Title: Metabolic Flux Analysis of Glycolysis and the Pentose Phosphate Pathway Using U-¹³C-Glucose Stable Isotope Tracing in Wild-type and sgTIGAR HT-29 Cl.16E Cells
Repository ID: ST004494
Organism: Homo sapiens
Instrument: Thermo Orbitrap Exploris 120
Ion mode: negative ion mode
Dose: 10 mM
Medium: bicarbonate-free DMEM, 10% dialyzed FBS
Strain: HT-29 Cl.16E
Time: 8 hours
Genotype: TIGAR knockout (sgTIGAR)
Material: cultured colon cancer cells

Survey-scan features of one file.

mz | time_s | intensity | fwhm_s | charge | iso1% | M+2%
115.022 | 377 | 9.5e5 | 6 | - | - | -
168.043 | 377 | 8.6e5 | 2 | - | - | -
264.474 | 377 | 7.2e5 | 3 | - | - | -
609.961 | 377 | 6.8e5 | 7 | 1 | 29 | -
136.054 | 377 | 5.9e5 | 3 | - | - | -
87.009 | 377 | 4.6e5 | 11 | - | - | -
267.484 | 377 | 4.3e5 | 2 | 2 | 35 | -
565.955 | 377 | 4.3e5 | 3 | - | - | -
570.972 | 377 | 4.0e5 | 4 | 1 | 52 | -
797.464 | 377 | 3.6e5 | 2 | 2 | 92 | -
471.019 | 377 | 3.5e5 | 4 | 1 | 42 | -
528.458 | 377 | 3.5e5 | 2 | 1 | 20 | -
137.057 | 377 | 3.1e5 | 4 | - | - | -
534.476 | 377 | 3.0e5 | 2 | - | - | -
794.957 | 377 | 2.6e5 | 5 | - | - | -
235.974 | 377 | 2.6e5 | 5 | - | - | -
278.872 | 377 | 2.6e5 | 3 | - | - | -
795.957 | 377 | 2.6e5 | 4 | 2 | 57 | -
630.951 | 377 | 2.6e5 | 7 | - | - | -
567.923 | 377 | 2.5e5 | 5 | 1 | 56 | 20
129.019 | 377 | 2.4e5 | 11 | - | - | -
466.002 | 377 | 2.4e5 | 4 | - | - | -
694.071 | 377 | 2.2e5 | 4 | 1 | 54 | -
545.968 | 377 | 2.2e5 | 3 | 1 | 35 | -
550.985 | 377 | 2.1e5 | 2 | 1 | 39 | -
805.948 | 377 | 2.0e5 | 4 | 2 | 72 | -
430.036 | 377 | 1.9e5 | 4 | - | - | -
264.980 | 377 | 1.8e5 | 2 | - | - | -
552.962 | 377 | 1.7e5 | 3 | - | - | -
202.079 | 377 | 1.4e6 | 4 | 1 | 15 | -
113.016 | 377 | 1.3e6 | 9 | - | - | -
508.998 | 377 | 8.8e5 | 4 | - | - | -
530.465 | 377 | 8.6e5 | 3 | 2 | 100 | -
345.009 | 377 | 8.3e5 | 6 | - | - | -
203.087 | 377 | 7.0e5 | 4 | - | - | -
266.982 | 377 | 6.3e5 | 4 | - | - | -
533.475 | 377 | 5.0e5 | 4 | - | - | -
595.996 | 377 | 3.7e5 | 4 | 1 | 45 | -
562.906 | 377 | 2.7e5 | 4 | - | - | -
518.980 | 377 | 2.6e5 | 2 | - | - | -
512.018 | 377 | 2.5e5 | 2 | - | - | -
608.973 | 377 | 2.4e5 | 5 | 1 | 53 | 84
625.935 | 377 | 2.2e5 | 6 | - | - | -
174.937 | 377 | 2.0e5 | 5 | - | - | -
265.148 | 377 | 1.9e5 | 5 | - | - | -
541.463 | 377 | 1.8e5 | 6 | - | - | -
296.882 | 377 | 1.8e5 | 2 | - | - | -
614.978 | 378 | 7.0e5 | 7 | - | - | -
533.991 | 378 | 6.9e5 | 9 | - | - | -
798.463 | 378 | 4.5e5 | 2 | - | - | -
554.956 | 378 | 4.1e5 | 6 | - | - | -
175.016 | 378 | 3.9e5 | 3 | - | - | -
417.928 | 378 | 3.2e5 | 3 | - | - | -
1039.970 | 378 | 3.1e5 | 4 | - | - | -
541.958 | 378 | 2.6e5 | 3 | - | - | -
158.926 | 378 | 2.1e5 | 3 | - | - | -
612.941 | 378 | 2.0e5 | 3 | - | - | -
795.457 | 378 | 3.2e5 | 3 | 1 | 46 | -
555.959 | 378 | 2.8e5 | 5 | - | - | -
265.482 | 378 | 2.5e5 | 4 | - | - | -
800.472 | 378 | 2.1e5 | 3 | - | - | -
543.944 | 378 | 1.8e5 | 7 | - | - | -
543.965 | 378 | 1.8e5 | 2 | 2 | 91 | -
549.940 | 378 | 3.6e5 | 6 | - | - | -
809.459 | 378 | 2.2e5 | 3 | - | - | -
135.051 | 378 | 1.6e6 | 4 | - | - | -
112.012 | 378 | 1.3e6 | 12 | - | - | -
173.009 | 378 | 4.7e5 | 11 | - | - | -
615.981 | 378 | 4.1e5 | 7 | 1 | 57 | -
85.029 | 378 | 2.1e5 | 11 | - | - | -
808.456 | 378 | 1.7e5 | 7 | - | - | -
527.970 | 379 | 1.6e6 | 9 | 1 | 16 | -
168.989 | 379 | 3.8e5 | 12 | - | - | -
532.987 | 379 | 1.6e6 | 9 | - | - | -
136.054 | 379 | 4.3e5 | 2 | - | - | -
196.895 | 379 | 3.9e5 | 7 | - | - | -
534.994 | 379 | 3.5e5 | 8 | 1 | 47 | -
797.467 | 379 | 2.3e5 | 4 | - | - | -
530.473 | 380 | 3.3e5 | 1 | 1 | 35 | -
141.017 | 380 | 1.1e6 | 1 | - | - | -
114.019 | 380 | 8.4e5 | 2 | - | - | -
549.952 | 380 | 4.3e5 | 8 | - | - | -
229.047 | 380 | 1.2e6 | 3 | 1 | 12 | 20
232.057 | 380 | 2.2e5 | 3 | - | - | -
196.036 | 381 | 1.8e6 | 7 | - | - | -
338.066 | 381 | 1.7e6 | 2 | 1 | 12 | 25
261.011 | 381 | 8.0e5 | 2 | - | - | -
247.057 | 381 | 5.8e5 | 3 | 1 | 14 | 19
254.991 | 381 | 9.9e5 | 2 | 1 | 7 | -
135.021 | 381 | 9.8e5 | 2 | - | - | -
554.969 | 381 | 4.3e5 | 8 | - | - | -
386.033 | 381 | 2.5e5 | 3 | - | - | -
114.019 | 381 | 7.2e5 | 7 | - | - | -
203.023 | 382 | 2.5e5 | 3 | - | - | -
141.017 | 383 | 1.4e6 | 4 | - | - | -
294.993 | 383 | 3.2e5 | 6 | - | - | -
555.972 | 383 | 2.0e5 | 7 | 1 | 39 | -
187.996 | 383 | 5.1e5 | 5 | - | - | -
297.000 | 383 | 2.5e5 | 7 | 1 | 20 | -
650.156 | 383 | 1.7e5 | 3 | 1 | 37 | 60
288.950 | 383 | 3.0e5 | 7 | - | - | -
303.083 | 384 | 7.1e5 | 3 | 1 | 14 | 27
281.038 | 384 | 4.3e5 | 4 | - | - | -
171.911 | 384 | 2.5e5 | 6 | - | - | -
275.017 | 384 | 5.7e5 | 4 | 1 | 9 | -
317.099 | 384 | 4.8e5 | 3 | - | - | -
236.988 | 384 | 2.6e5 | 8 | 1 | 16 | -
88.988 | 384 | 5.4e5 | 9 | - | - | -
141.017 | 384 | 1.5e6 | 2 | - | - | -
263.080 | 384 | 2.4e5 | 3 | - | - | -
356.068 | 385 | 3.7e5 | 3 | 1 | 24 | 26
146.966 | 385 | 2.4e5 | 2 | - | - | -
261.073 | 385 | 1.6e6 | 3 | 1 | 12 | -
196.036 | 385 | 1.2e6 | 3 | - | - | -
354.061 | 385 | 1.0e6 | 2 | 1 | 14 | 5
78.959 | 385 | 7.7e5 | 4 | - | - | -
195.033 | 386 | 1.4e6 | 4 | - | - | -
135.021 | 386 | 1.2e6 | 12 | - | - | -
115.004 | 386 | 9.2e5 | 12 | - | - | -
197.040 | 386 | 5.3e5 | 2 | - | - | -
275.089 | 386 | 3.7e5 | 2 | 1 | 11 | 23
243.062 | 386 | 1.7e5 | 4 | - | - | -
194.906 | 386 | 1.2e6 | 8 | - | - | -
654.179 | 386 | 3.7e5 | 3 | 1 | 41 | -
652.172 | 386 | 6.1e5 | 3 | 1 | 29 | -
656.186 | 386 | 2.1e5 | 3 | 1 | 48 | 32
271.057 | 387 | 5.6e5 | 3 | 1 | 14 | -
134.895 | 387 | 3.7e5 | 6 | - | - | -
407.028 | 387 | 3.1e5 | 4 | 1 | 28 | -
141.017 | 387 | 1.6e6 | 3 | - | - | -
615.107 | 387 | 5.0e5 | 3 | 1 | 60 | -
402.011 | 387 | 4.2e5 | 3 | 1 | 13 | -
306.077 | 387 | 2.9e5 | 7 | 1 | 14 | -
195.906 | 387 | 2.3e5 | 13 | - | - | -
194.906 | 387 | 1.4e6 | 2 | - | - | -
137.028 | 387 | 4.7e5 | 4 | - | - | -
610.090 | 387 | 2.2e5 | 3 | 1 | 16 | -
134.895 | 388 | 3.4e5 | 5 | - | - | -
272.883 | 388 | 1.9e5 | 12 | - | - | -
143.991 | 388 | 2.5e5 | 4 | - | - | -
141.017 | 388 | 1.7e6 | 2 | - | - | -
193.026 | 389 | 1.6e6 | 2 | - | - | -
197.040 | 389 | 2.8e5 | 2 | - | - | -
168.989 | 389 | 2.9e5 | 5 | - | - | -
742.068 | 390 | 1.5e6 | 4 | 1 | 25 | 7
620.020 | 390 | 5.7e5 | 3 | 1 | 17 | 5
752.102 | 390 | 5.3e5 | 3 | 1 | 36 | 13
764.050 | 390 | 4.0e5 | 4 | 1 | 25 | 9
625.037 | 390 | 3.9e5 | 4 | 1 | 14 | 6
196.036 | 390 | 1.0e6 | 2 | - | - | -
747.085 | 390 | 1.0e6 | 4 | 1 | 21 | 7
769.067 | 390 | 2.8e5 | 3 | 1 | 28 | 10
197.040 | 391 | 4.7e5 | 2 | - | - | -
630.054 | 391 | 2.0e5 | 3 | - | - | -
154.947 | 391 | 1.9e5 | 11 | - | - | -
141.017 | 391 | 1.8e6 | 2 | - | - | -
195.033 | 391 | 1.1e6 | 4 | - | - | -
143.991 | 391 | 3.0e5 | 3 | - | - | -
116.929 | 392 | 6.5e5 | 14 | - | - | -
305.023 | 392 | 1.9e5 | 10 | - | - | -
282.958 | 392 | 1.9e5 | 12 | - | - | -
146.966 | 392 | 9.4e5 | 8 | - | - | -
143.991 | 393 | 3.2e5 | 3 | - | - | -
194.906 | 393 | 1.4e6 | 4 | - | - | -
133.014 | 393 | 1.3e6 | 1 | - | - | -
168.989 | 393 | 3.0e5 | 2 | - | - | -
113.016 | 394 | 1.8e6 | 2 | - | - | -
115.022 | 394 | 1.4e6 | 2 | - | - | -
197.040 | 394 | 1.3e6 | 2 | - | - | -
175.016 | 394 | 4.4e5 | 2 | - | - | -
610.113 | 394 | 3.0e5 | 7 | 1 | 21 | -
177.023 | 394 | 2.1e5 | 2 | - | - | -
116.026 | 394 | 1.5e6 | 1 | - | - | -
117.019 | 395 | 1.5e6 | 1 | - | - | -
73.030 | 395 | 7.3e5 | 4 | - | - | -
173.009 | 396 | 7.3e5 | 2 | - | - | -
178.026 | 396 | 5.2e5 | 2 | - | - | -
533.949 | 396 | 2.0e5 | 3 | 1 | 50 | -
117.019 | 396 | 1.3e6 | 3 | - | - | -
78.959 | 396 | 9.2e5 | 2 | - | - | -
511.967 | 396 | 5.6e5 | 3 | - | - | -
531.942 | 396 | 4.0e5 | 3 | 1 | 35 | 24
339.047 | 396 | 3.6e5 | 3 | 1 | 20 | -
296.004 | 396 | 3.3e5 | 4 | 1 | 23 | 64
512.970 | 396 | 3.2e5 | 3 | - | - | -
301.014 | 396 | 2.4e5 | 3 | - | - | -
526.925 | 396 | 2.2e5 | 2 | - | - | -
87.036 | 396 | 2.1e5 | 9 | - | - | -
341.054 | 396 | 1.8e5 | 3 | - | - | -
297.000 | 396 | 1.4e6 | 3 | 1 | 15 | 4
509.960 | 396 | 1.2e6 | 3 | 1 | 32 | -
294.993 | 396 | 8.4e5 | 3 | 1 | 12 | -
299.007 | 396 | 7.6e5 | 3 | - | - | -
300.010 | 396 | 6.2e5 | 3 | - | - | -
293.997 | 396 | 2.1e5 | 3 | - | - | -
591.951 | 396 | 2.1e5 | 3 | 1 | 41 | -
374.977 | 396 | 1.9e5 | 2 | - | - | -
201.026 | 396 | 1.2e6 | 5 | 1 | 8 | -
504.943 | 396 | 6.5e5 | 3 | 1 | 11 | -
486.975 | 396 | 4.3e5 | 4 | - | - | -
677.090 | 396 | 2.2e5 | 3 | - | - | -
337.040 | 396 | 2.1e5 | 4 | - | - | -
157.014 | 397 | 7.2e5 | 2 | - | - | -
572.979 | 397 | 4.8e5 | 5 | - | - | -
134.036 | 397 | 1.9e5 | 8 | - | - | -
175.016 | 397 | 1.5e6 | 3 | - | - | -
410.018 | 397 | 8.7e5 | 5 | - | - | -
130.023 | 397 | 4.1e5 | 8 | - | - | -
254.972 | 397 | 2.7e5 | 4 | - | - | -
133.005 | 397 | 2.7e5 | 7 | - | - | -
484.967 | 397 | 2.5e5 | 4 | - | - | -
198.041 | 397 | 1.9e5 | 9 | - | - | -
175.025 | 397 | 1.0e6 | 2 | 1 | 9 | 77
87.009 | 397 | 1.0e6 | 8 | - | - | -
564.952 | 397 | 8.7e5 | 5 | 1 | 26 | -
178.026 | 397 | 6.7e5 | 6 | - | - | -
90.019 | 397 | 5.4e5 | 8 | - | - | -
168.989 | 397 | 3.9e5 | 15 | - | - | -
251.962 | 397 | 3.7e5 | 4 | - | - | -
88.040 | 397 | 3.4e5 | 8 | - | - | -
132.029 | 397 | 3.3e5 | 8 | - | - | -
89.015 | 397 | 5.0e5 | 8 | - | - | -
131.026 | 397 | 4.6e5 | 8 | - | - | -
176.019 | 397 | 4.2e5 | 7 | - | - | -
85.029 | 397 | 3.7e5 | 5 | - | - | -
556.130 | 397 | 2.4e5 | 2 | 1 | 47 | -
558.137 | 397 | 1.8e5 | 2 | - | - | -
569.969 | 398 | 1.6e6 | 5 | 1 | 48 | -
173.009 | 398 | 1.1e6 | 2 | - | - | -
571.976 | 398 | 8.2e5 | 5 | - | - | -
397.920 | 398 | 7.9e5 | 5 | - | - | -
254.470 | 398 | 7.8e5 | 5 | - | - | -
112.052 | 398 | 7.2e5 | 153 | - | - | -
86.033 | 398 | 5.9e5 | 8 | - | - | -
415.931 | 398 | 5.2e5 | 5 | - | - | -
561.549 | 398 | 4.4e5 | 4 | - | - | -
554.123 | 398 | 3.1e5 | 3 | - | - | -
317.063 | 398 | 2.8e5 | 4 | 2 | 37 | -
339.052 | 398 | 2.2e5 | 1 | - | - | -
288.066 | 398 | 1.9e5 | 4 | - | - | -
509.948 | 398 | 1.9e5 | 5 | - | - | -
410.914 | 398 | 1.8e5 | 4 | - | - | -
175.016 | 398 | 1.5e6 | 5 | - | - | -
78.959 | 398 | 1.4e6 | 5 | - | - | -
402.995 | 398 | 9.0e5 | 5 | - | - | -
111.020 | 398 | 8.1e5 | 5 | - | - | -
411.022 | 398 | 5.6e5 | 5 | - | - | -
558.038 | 398 | 2.7e5 | 3 | 2 | 59 | -
868.128 | 398 | 2.5e5 | 4 | - | - | -
340.044 | 398 | 2.5e5 | 4 | - | - | -
89.043 | 398 | 2.3e5 | 7 | - | - | -
73.030 | 398 | 2.3e5 | 17 | - | - | -
179.056 | 398 | 1.9e5 | 4 | - | - | -
258.092 | 398 | 1.8e5 | 3 | - | - | -
74.025 | 398 | 1.7e5 | 2 | - | - | -
203.087 | 398 | 1.4e6 | 5 | - | - | -
133.014 | 398 | 1.4e6 | 14 | - | - | -
638.144 | 398 | 6.3e5 | 6 | - | - | -
560.546 | 398 | 5.6e5 | 3 | 2 | 65 | -
306.569 | 398 | 4.4e5 | 1 | - | - | -
255.473 | 398 | 3.6e5 | 5 | - | - | -
309.077 | 398 | 3.4e5 | 4 | 2 | 62 | -
297.568 | 398 | 3.1e5 | 3 | - | - | -
392.903 | 398 | 2.7e5 | 5 | - | - | -
559.040 | 398 | 2.0e5 | 4 | 2 | 44 | -
326.043 | 398 | 1.9e5 | 4 | - | - | -
274.096 | 399 | 1.8e6 | 3 | 1 | 30 | -
88.012 | 399 | 8.6e5 | 8 | - | - | -
201.071 | 399 | 7.1e5 | 5 | - | - | -
483.965 | 399 | 5.4e5 | 4 | - | - | -
562.051 | 399 | 5.2e5 | 3 | 2 | 110 | -
342.062 | 399 | 3.3e5 | 3 | - | - | -
179.029 | 399 | 2.9e5 | 7 | - | - | -
307.070 | 399 | 1.4e6 | 3 | 2 | 38 | -
308.083 | 399 | 8.8e5 | 4 | 1 | 33 | 19
308.073 | 399 | 8.5e5 | 4 | 2 | 49 | -
296.063 | 399 | 7.9e5 | 3 | 2 | 25 | -
135.021 | 399 | 7.5e5 | 6 | - | - | -
276.102 | 399 | 6.4e5 | 3 | - | - | -
316.060 | 399 | 5.2e5 | 4 | 2 | 21 | -
482.102 | 399 | 3.7e5 | 3 | - | - | -
256.085 | 399 | 3.5e5 | 4 | - | - | -
868.630 | 399 | 2.6e5 | 4 | 2 | 62 | -
298.572 | 399 | 1.9e5 | 4 | - | - | -
867.124 | 399 | 1.8e5 | 3 | 2 | 141 | -
128.035 | 399 | 9.9e5 | 4 | - | - | -
254.078 | 399 | 9.8e5 | 4 | - | - | -
143.046 | 399 | 9.2e5 | 4 | - | - | -
297.067 | 399 | 5.2e5 | 3 | - | - | -
310.090 | 399 | 3.4e5 | 4 | - | - | -
130.042 | 399 | 2.3e5 | 2 | - | - | -
491.990 | 399 | 1.8e5 | 5 | - | - | -
130.999 | 399 | 3.9e5 | 8 | - | - | -
210.088 | 399 | 2.9e5 | 4 | - | - | -
277.106 | 399 | 2.8e5 | 4 | - | - | -
255.975 | 399 | 2.8e5 | 3 | - | - | -
95.025 | 399 | 2.3e5 | 5 | - | - | -
651.107 | 399 | 1.9e5 | 6 | - | - | -
209.155 | 399 | 1.8e5 | 6 | - | - | -
129.019 | 400 | 4.8e5 | 8 | - | - | -
179.046 | 400 | 2.1e5 | 4 | - | - | -
298.070 | 400 | 3.1e5 | 3 | - | - | -
649.101 | 400 | 2.9e5 | 7 | 1 | 44 | -
640.150 | 400 | 2.4e5 | 5 | - | - | -
637.141 | 400 | 1.2e6 | 7 | - | - | -
177.023 | 400 | 6.8e5 | 3 | - | - | -
85.029 | 400 | 3.6e5 | 4 | - | - | -
133.033 | 401 | 3.3e5 | 8 | - | - | -
281.038 | 401 | 9.0e5 | 6 | - | - | -
667.064 | 401 | 8.6e5 | 3 | - | - | -
639.148 | 401 | 3.7e5 | 7 | - | - | -
361.996 | 401 | 2.4e5 | 2 | - | - | -
669.071 | 401 | 4.2e5 | 4 | 1 | 63 | 48
333.029 | 401 | 3.6e5 | 3 | - | - | -
334.032 | 401 | 3.0e5 | 3 | 2 | 37 | -
669.058 | 401 | 2.5e5 | 3 | - | - | -
657.116 | 402 | 6.1e5 | 5 | - | - | -
334.026 | 402 | 2.1e5 | 3 | - | - | -
659.123 | 402 | 4.4e5 | 4 | 1 | 37 | -
668.065 | 402 | 3.1e5 | 5 | - | - | -
671.081 | 402 | 3.0e5 | 4 | - | - | -
655.109 | 402 | 1.1e6 | 4 | 1 | 28 | -
201.026 | 402 | 8.0e5 | 12 | - | - | -
135.021 | 402 | 5.1e5 | 1 | - | - | -
677.090 | 402 | 4.3e5 | 4 | 1 | 41 | -
679.098 | 402 | 3.1e5 | 3 | 1 | 49 | 58
658.119 | 402 | 2.7e5 | 3 | - | - | -
92.034 | 403 | 2.0e5 | 16 | - | - | -
135.021 | 403 | 6.6e5 | 4 | - | - | -
447.034 | 403 | 6.8e5 | 5 | - | - | -
448.037 | 403 | 5.4e5 | 4 | 1 | 48 | 21
134.895 | 403 | 2.8e5 | 2 | - | - | -
531.942 | 403 | 2.4e5 | 4 | 1 | 41 | -
115.022 | 404 | 1.3e6 | 2 | - | - | -
189.040 | 404 | 3.3e5 | 2 | 1 | 11 | -
146.966 | 404 | 3.3e5 | 1 | - | - | -
136.024 | 404 | 6.1e5 | 14 | - | - | -
89.024 | 404 | 2.3e5 | 67 | - | - | -
442.017 | 404 | 3.8e5 | 5 | 1 | 13 | -
117.010 | 404 | 2.7e5 | 13 | - | - | -
189.040 | 405 | 4.7e5 | 2 | 1 | 8 | -
194.906 | 405 | 1.4e6 | 2 | - | - | -
141.017 | 405 | 1.7e6 | 5 | - | - | -
194.906 | 406 | 1.5e6 | 1 | - | - | -
141.017 | 408 | 1.8e6 | 2 | - | - | -
146.966 | 408 | 1.0e6 | 5 | - | - | -
194.906 | 408 | 1.5e6 | 2 | - | - | -
452.083 | 408 | 6.4e5 | 4 | 1 | 16 | 4
141.017 | 409 | 1.7e6 | 3 | - | - | -
194.906 | 409 | 1.6e6 | 4 | - | - | -
135.021 | 409 | 4.7e5 | 1 | - | - | -
96.970 | 409 | 2.7e5 | 1 | - | - | -
195.906 | 409 | 2.4e5 | 18 | - | - | -
295.984 | 409 | 4.6e5 | 4 | - | - | -
78.959 | 410 | 4.0e5 | 3 | - | - | -
290.968 | 410 | 2.3e5 | 3 | - | - | -
650.003 | 410 | 1.8e5 | 4 | - | - | -
168.989 | 410 | 3.4e5 | 4 | - | - | -
113.016 | 411 | 1.5e6 | 2 | - | - | -
589.061 | 411 | 6.4e5 | 4 | - | - | -
601.009 | 411 | 2.1e5 | 5 | - | - | -
88.012 | 411 | 2.0e5 | 3 | - | - | -
129.019 | 411 | 1.8e5 | 3 | - | - | -
112.012 | 411 | 1.4e6 | 3 | - | - | -
607.029 | 411 | 1.4e6 | 4 | 1 | 13 | 8
197.040 | 411 | 1.2e6 | 3 | 1 | 4 | -
115.022 | 411 | 1.2e6 | 3 | - | - | -
114.019 | 411 | 1.1e6 | 2 | - | - | -
629.011 | 411 | 1.0e6 | 5 | 1 | 15 | 10
402.995 | 411 | 9.8e5 | 4 | 1 | 12 | 5
408.012 | 411 | 9.0e5 | 4 | - | - | -
116.026 | 411 | 6.5e5 | 3 | - | - | -
614.052 | 411 | 5.9e5 | 5 | 1 | 48 | -
584.044 | 411 | 5.4e5 | 4 | - | - | -
297.000 | 411 | 5.0e5 | 3 | 1 | 19 | -
636.035 | 411 | 4.1e5 | 5 | - | - | -
656.010 | 411 | 4.0e5 | 5 | 1 | 37 | 37
173.009 | 411 | 3.5e5 | 3 | 1 | 13 | -
410.018 | 411 | 3.4e5 | 4 | - | - | -
294.993 | 411 | 3.3e5 | 3 | 1 | 13 | -
87.009 | 411 | 2.8e5 | 4 | - | - | -
118.041 | 411 | 2.7e5 | 5 | - | - | -
178.026 | 411 | 2.4e5 | 3 | - | - | -
177.023 | 411 | 2.3e5 | 3 | - | - | -
300.010 | 411 | 2.0e5 | 2 | - | - | -
612.046 | 411 | 1.5e6 | 4 | 1 | 29 | -
579.027 | 411 | 1.1e6 | 4 | 1 | 16 | 4
634.028 | 411 | 1.0e6 | 5 | 1 | 44 | -
175.016 | 411 | 5.7e5 | 3 | 1 | 21 | -
631.519 | 411 | 2.5e5 | 4 | 2 | 62 | -
299.007 | 411 | 2.4e5 | 3 | - | - | -
620.528 | 411 | 2.1e5 | 4 | 2 | 58 | -
113.016 | 412 | 1.3e6 | 2 | - | - | -
203.087 | 412 | 2.1e5 | 4 | - | - | -
411.022 | 412 | 1.9e5 | 4 | - | - | -
89.043 | 412 | 1.7e5 | 4 | - | - | -
135.021 | 412 | 5.7e5 | 3 | - | - | -
115.004 | 412 | 4.5e5 | 4 | - | - | -
650.992 | 412 | 3.8e5 | 5 | - | - | -
134.895 | 412 | 3.7e5 | 10 | - | - | -
